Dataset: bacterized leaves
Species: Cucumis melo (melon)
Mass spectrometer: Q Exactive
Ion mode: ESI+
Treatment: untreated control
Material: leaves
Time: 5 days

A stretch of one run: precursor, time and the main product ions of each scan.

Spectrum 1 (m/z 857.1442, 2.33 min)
385.023 65
397.023 8
403.033 100
409.023 19
415.033 17
421.044 7
427.033 20
673.085 6
691.102 7
811.138 18

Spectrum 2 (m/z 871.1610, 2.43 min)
385.023 51
397.023 7
400.336 6
403.035 100
409.023 32
415.033 18
421.044 8
427.034 22
705.108 9
825.158 21

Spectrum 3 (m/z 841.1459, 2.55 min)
282.124 6
308.937 6
351.019 7
369.028 78
387.039 100
393.030 13
399.038 27
411.039 13
693.113 8
795.145 23

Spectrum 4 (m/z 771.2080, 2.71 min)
145.029 23
177.055 100
283.060 18
313.070 38
337.071 18
367.082 9
379.082 8
397.093 6
415.102 9
433.114 9

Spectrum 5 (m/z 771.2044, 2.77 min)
145.028 29
177.055 100
283.060 34
313.070 61
337.070 27
367.082 13
379.082 10
397.092 11
415.103 11
433.110 13

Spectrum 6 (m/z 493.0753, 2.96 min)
160.997 5
177.055 4
179.008 18
255.016 69
261.095 13
337.008 4
417.070 29
493.078 100

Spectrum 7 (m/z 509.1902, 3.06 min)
98.975 7
158.996 8
177.007 6
219.018 14
237.028 14
331.142 35
349.154 52
463.186 100

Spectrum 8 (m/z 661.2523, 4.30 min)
496.173 4
497.181 15
514.188 4
524.169 17
528.198 13
556.196 19
569.202 18
597.199 19
629.226 100
661.251 41

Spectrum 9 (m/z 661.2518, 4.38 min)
472.175 16
559.221 36
587.213 10
618.228 6
619.241 100
661.248 40

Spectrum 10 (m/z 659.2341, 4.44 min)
131.049 20
467.066 6
500.605 6
523.195 8
537.212 5
538.301 5
569.204 19
628.222 34
641.224 6
659.235 100

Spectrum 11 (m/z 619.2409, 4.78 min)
105.071 2
431.176 3
445.188 15
450.956 2
472.176 4
476.170 34
494.182 3
545.316 2
559.224 10
619.241 100

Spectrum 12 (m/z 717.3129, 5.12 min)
134.060 39
253.097 22
281.128 39
444.154 23
516.216 23
520.206 30
580.269 49
635.251 100
667.279 24
685.289 21

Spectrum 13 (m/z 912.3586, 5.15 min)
164.974 5
207.022 5
459.218 31
547.270 36
606.285 100
607.289 22

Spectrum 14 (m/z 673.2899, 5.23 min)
184.074 31
253.133 32
404.196 41
507.201 8
549.214 31
581.241 32
591.226 9
613.266 25
623.251 21
641.262 100

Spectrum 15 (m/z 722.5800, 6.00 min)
86.097 100
213.160 4
231.171 44
447.395 21
475.388 24
493.400 4

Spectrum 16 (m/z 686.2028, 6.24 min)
91.057 100
167.055 33
225.043 32
239.094 37
357.069 26
359.029 68
360.029 41
361.026 70
429.089 20
431.087 49

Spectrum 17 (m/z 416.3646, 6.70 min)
150.068 22
151.075 100
152.083 10
164.083 4
177.091 5
191.107 27
416.365 67

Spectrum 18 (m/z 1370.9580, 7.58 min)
383.141 17
439.204 39
495.266 87
551.329 50
607.390 67
663.454 100
708.514 8
